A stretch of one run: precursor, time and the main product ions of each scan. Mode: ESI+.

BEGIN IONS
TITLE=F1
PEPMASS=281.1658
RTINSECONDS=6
121.027 3
122.032 3
123.035 3
149.023 54
150.026 77
151.027 100
205.085 4
206.089 8
207.091 20
281.164 31
END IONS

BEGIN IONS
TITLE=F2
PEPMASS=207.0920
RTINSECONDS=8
59.051 17
120.093 49
124.082 100
165.107 58
178.073 30
189.103 31
190.152 93
END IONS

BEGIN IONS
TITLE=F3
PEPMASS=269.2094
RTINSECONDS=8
53.001 2
57.079 7
59.063 30
69.072 5
123.039 14
126.108 7
128.950 7
143.155 23
144.159 6
164.915 8
166.949 66
168.063 17
168.080 17
168.097 13
215.184 19
235.166 20
251.191 46
252.186 21
269.206 100
END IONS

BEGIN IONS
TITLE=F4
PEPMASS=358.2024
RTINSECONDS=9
88.109 4
88.117 2
152.063 3
154.939 2
165.071 6
233.035 2
251.053 2
256.963 59
285.082 2
297.990 7
323.225 2
341.094 100
341.187 2
341.216 4
341.249 9
341.306 3
341.355 8
358.205 19
END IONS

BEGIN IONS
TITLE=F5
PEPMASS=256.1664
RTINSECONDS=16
59.050 5
59.061 3
84.079 9
85.038 10
89.058 5
102.089 3
105.031 22
113.947 8
117.087 3
127.083 34
133.081 6
154.972 17
155.077 5
163.070 76
173.090 3
173.122 3
197.087 5
214.147 21
215.027 3
221.124 3
238.133 3
239.131 100
END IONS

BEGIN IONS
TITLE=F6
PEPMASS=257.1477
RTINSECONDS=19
59.061 3
70.063 3
89.033 12
98.973 18
102.088 6
112.920 3
127.083 3
128.083 2
131.078 31
154.927 6
156.096 3
163.069 3
164.073 7
173.122 100
196.910 2
196.935 4
197.123 3
198.949 2
214.946 4
215.132 21
240.129 18
257.146 42
END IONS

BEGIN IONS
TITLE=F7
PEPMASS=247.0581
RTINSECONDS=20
57.034 2
80.972 7
98.982 100
155.005 5
159.087 2
173.015 91
188.063 3
201.094 2
END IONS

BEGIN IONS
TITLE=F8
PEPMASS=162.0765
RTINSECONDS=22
56.051 28
58.065 9
59.074 7
60.081 3
84.043 100
85.026 5
102.055 3
102.089 60
103.038 3
116.068 52
120.099 2
120.963 16
130.046 44
145.046 20
END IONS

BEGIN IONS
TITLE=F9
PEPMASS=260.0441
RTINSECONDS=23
80.014 1
88.021 2
89.023 2
89.031 1
98.021 2
98.974 1
99.027 1
112.896 15
134.025 6
135.027 2
167.979 3
170.857 1
176.015 1
177.983 1
178.003 4
178.024 9
185.958 7
198.972 3
201.931 25
219.069 2
223.971 2
260.041 100
END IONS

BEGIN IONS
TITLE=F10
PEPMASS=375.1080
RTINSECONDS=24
112.895 17
114.892 2
136.940 3
189.966 3
194.898 1
218.941 1
222.011 1
249.922 1
250.058 1
276.899 11
276.969 1
292.874 16
315.013 2
329.064 1
375.107 100
END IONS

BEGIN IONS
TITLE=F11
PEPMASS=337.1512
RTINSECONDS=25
87.055 2
99.055 19
112.897 5
114.894 5
136.942 4
138.939 10
140.936 3
195.980 2
196.072 11
211.935 7
212.102 11
224.101 69
236.912 6
238.916 6
238.990 7
254.857 3
261.933 3
262.932 4
263.932 3
291.105 7
320.157 3
337.148 100
END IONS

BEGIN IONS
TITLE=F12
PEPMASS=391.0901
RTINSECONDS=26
112.896 10
114.893 3
136.938 2
149.023 2
210.871 1
226.985 1
229.979 1
237.986 1
265.897 3
292.876 15
293.118 1
330.932 1
333.145 1
347.085 1
374.166 1
391.091 100
END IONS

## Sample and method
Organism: Homo sapiens
Strain: HuH-7 Lok
Method: positive mode QTOF lipidomics
Material: cultured hepatoma cells
Medium: delipidated serum DMEM
Genotype: PPP1R3B knockdown (shRNA 2640)
Treatment: oleic acid 200 uM
Time: 24 h
Dataset: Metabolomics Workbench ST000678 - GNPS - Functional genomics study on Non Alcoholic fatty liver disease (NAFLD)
